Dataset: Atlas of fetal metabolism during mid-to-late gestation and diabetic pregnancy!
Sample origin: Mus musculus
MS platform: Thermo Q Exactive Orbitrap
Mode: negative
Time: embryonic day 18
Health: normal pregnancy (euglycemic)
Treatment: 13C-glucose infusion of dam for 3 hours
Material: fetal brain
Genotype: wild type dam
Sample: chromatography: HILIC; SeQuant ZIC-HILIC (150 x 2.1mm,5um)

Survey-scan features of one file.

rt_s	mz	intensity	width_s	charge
740	219.0648	7.9e4	17	-
740	251.0612	6.2e4	13	-
740	291.0539	5.4e4	10	-
740	269.0719	5.0e4	13	-
740	285.0366	4.2e4	17	-
740	293.1745	2.6e4	45	-
740	381.2014	2.4e4	136	-
740	212.0873	2.2e4	20	-
740	361.1487	1.8e4	52	-
740	233.1016	1.6e4	452	-
740	269.0222	1.5e4	34	-
740	205.0850	1.5e4	36	-
740	99.0068	1.5e4	53	-
740	164.0336	1.3e4	17	-
740	182.9431	1.2e4	41	-
743	229.0790	9.5e4	17	-
743	462.0014	8.1e4	16	-
743	331.1822	6.1e4	13	-
743	461.9873	5.0e4	13	-
743	304.0659	4.9e4	13	-
743	510.1295	4.8e4	13	-
743	100.9319	3.8e4	13	-
743	223.0864	3.7e4	39	-
743	238.1071	3.6e4	100	-
743	243.0738	3.4e4	13	-
743	532.1126	3.1e4	23	-
743	146.0936	2.8e4	13	-
743	156.0649	2.3e4	388	-
743	170.0806	2.0e4	368	-
743	188.0913	2.0e4	17	-
743	226.1070	1.8e4	43	-
743	209.0076	1.4e4	13	-
746	194.0282	1.9e5	36	-
746	440.0189	1.7e5	33	-
746	488.1345	1.1e5	26	1
746	358.0167	1.0e5	33	-
746	504.1119	6.0e4	16	-
746	707.0728	6.0e4	29	-
746	526.0929	4.6e4	13	-
746	510.1144	4.4e4	33	-
746	512.1043	2.4e4	19	-
746	729.0510	2.1e4	26	-
746	172.0963	1.9e4	101	-
746	100.0386	1.8e4	59	-
746	184.8927	1.6e4	56	-
746	159.1010	1.1e4	356	-
746	115.0496	1.1e4	428	-
746	200.0017	1.1e4	391	-
746	125.0591	1.1e4	459	-
749	490.1225	9.4e4	26	1
749	195.0318	7.1e4	33	-
749	325.0778	6.0e4	23	-
749	686.0954	4.0e4	26	-
749	183.0300	3.1e4	29	-
749	532.1503	2.9e4	26	-
749	138.0325	2.8e4	16	-
749	346.0566	2.8e4	23	-
749	183.1010	1.6e4	199	-
749	166.0210	1.5e4	349	-
749	167.0522	1.4e4	436	-
749	145.0853	1.3e4	175	-
749	143.0808	1.2e4	29	-
749	187.0595	1.0e4	384	-
752	80.0153	1.6e5	23	-
752	984.1780	1.6e5	16	1
752	284.0396	1.4e5	23	1
752	324.0741	1.3e5	23	-
752	679.0792	1.1e5	23	1
752	196.0598	1.1e5	23	-
752	173.0074	1.0e5	23	-
752	94.9913	9.4e4	54	-
752	150.5204	9.1e4	16	-
752	73.6801	4.9e4	20	-
752	129.0272	4.6e4	20	-
752	213.0625	4.4e4	16	-
752	107.5203	4.2e4	16	-
752	129.5152	4.2e4	13	-
752	86.0226	3.7e4	23	-
752	71.2367	3.2e4	16	-
752	75.5126	3.1e4	20	-
752	687.0707	2.9e4	20	-
752	306.0631	2.8e4	23	-
752	198.0390	2.7e4	13	-
752	126.0543	2.6e4	56	-
752	326.0808	2.3e4	20	-
752	170.0441	2.1e4	16	-
752	533.1708	2.0e4	16	-
752	73.6789	1.9e4	20	-
752	80.2662	1.7e4	16	-
752	213.1844	1.4e4	285	-
752	185.1166	1.3e4	501	-
752	281.1591	1.2e4	43	-
756	320.0352	1.4e5	20	-
756	320.1388	1.3e5	16	-
756	71.2376	1.2e5	13	-
756	320.2083	9.9e4	16	-
756	320.0914	9.2e4	20	-
756	319.9775	8.2e4	16	-
756	852.2154	6.9e4	20	-
756	380.0270	6.4e4	23	-
756	761.0871	6.1e4	26	-
756	665.0886	6.0e4	20	1
756	362.0289	4.6e4	26	-
756	417.9908	4.3e4	20	-
756	423.0373	4.0e4	26	-
756	71.3491	3.1e4	13	-
756	159.5030	2.8e4	16	-
756	182.9964	2.8e4	47	-
756	159.4723	2.3e4	16	-
756	160.0240	2.3e4	26	-
756	362.0170	1.9e4	16	-
756	246.9602	1.8e4	207	-
756	258.0602	1.8e4	13	-
756	100.0208	1.6e4	196	-
756	124.0387	1.3e4	129	-
759	685.0938	1.7e5	26	-
759	424.0340	1.3e5	26	1
759	531.1472	1.2e5	33	-
759	342.0305	1.1e5	33	1
759	182.9344	5.9e4	132	-
759	701.0605	5.7e4	26	-
759	398.0369	4.6e4	23	-
759	874.1964	3.3e4	23	-
759	723.0404	3.1e4	29	-
759	128.0699	3.1e4	29	-
759	360.0410	2.4e4	26	-
759	565.2332	2.0e4	13	-
759	171.0759	1.9e4	442	-
762	320.1285	1.3e5	20	-
762	358.0070	7.1e4	33	-
762	306.1653	6.4e4	26	-
762	244.1650	5.4e4	26	-
762	440.0059	4.9e4	36	-
762	320.1130	4.6e4	26	-
762	502.0106	4.2e4	29	-
762	344.0470	3.3e4	33	-
762	783.0660	2.7e4	23	-
762	575.1113	2.1e4	17	-
762	201.0863	2.0e4	23	-
762	152.0699	1.9e4	77	-
762	708.0702	1.5e4	23	-
762	196.0349	1.3e4	29	-
762	87.0184	1.1e4	323	-
762	141.0176	1.0e4	319	-
766	140.0101	6.8e4	137	-
766	553.1303	5.3e4	36	-
766	379.9990	3.1e4	36	-
766	379.9879	2.2e4	20	-
766	127.0384	1.4e4	184	-
766	129.9986	1.3e4	185	-
766	72.0075	1.1e4	230	-
769	182.9549	6.6e4	209	-
769	364.0122	4.8e4	20	1
769	386.0063	4.7e4	27	-
769	385.9936	2.2e4	13	-
769	184.9509	2.1e4	30	-
769	483.9833	2.1e4	17	-
769	254.9804	1.8e4	13	-
769	285.0364	1.6e4	17	-
769	243.0798	1.5e4	20	-
769	291.0539	1.2e4	13	-
769	142.0856	1.1e4	316	-
769	144.1094	8.8e3	118	-
772	195.9042	1.3e5	47	1
772	117.9270	1.1e5	68	-
772	272.8819	8.8e4	23	-
772	494.1714	6.0e4	17	-
772	516.1545	4.6e4	13	-
772	192.9099	4.0e4	47	-
772	196.9015	3.2e4	23	-
772	112.9356	2.7e4	20	-
772	538.1371	2.7e4	13	-
772	273.8818	2.0e4	17	-
772	313.1840	1.7e4	20	-
772	290.8923	1.4e4	20	-
772	309.0512	1.3e4	13	-
776	319.0618	4.5e4	20	-
776	175.0232	3.3e4	103	-
776	195.0496	2.1e4	58	-
776	173.0936	1.5e4	20	-
776	363.1722	1.2e4	13	-
776	361.1487	1.2e4	316	-
776	356.1844	1.1e4	16	-
776	145.0602	9.5e3	103	-
776	138.9858	9.4e3	104	-
776	260.1279	8.7e3	309	-
776	116.9128	8.6e3	34	-
779	341.1900	3.5e4	20	-
779	154.0604	3.3e4	40	-
779	173.1269	2.0e4	30	-
779	293.1746	2.0e4	292	-
779	135.0281	1.6e4	121	-
779	173.0437	1.3e4	207	-
779	99.0069	1.3e4	65	-
779	329.0698	8.8e3	17	-
782	131.0809	1.9e5	27	1
782	369.1959	1.1e5	20	1
782	170.9952	1.1e5	305	-
782	235.0774	9.5e4	27	-
782	293.0619	8.8e4	27	-
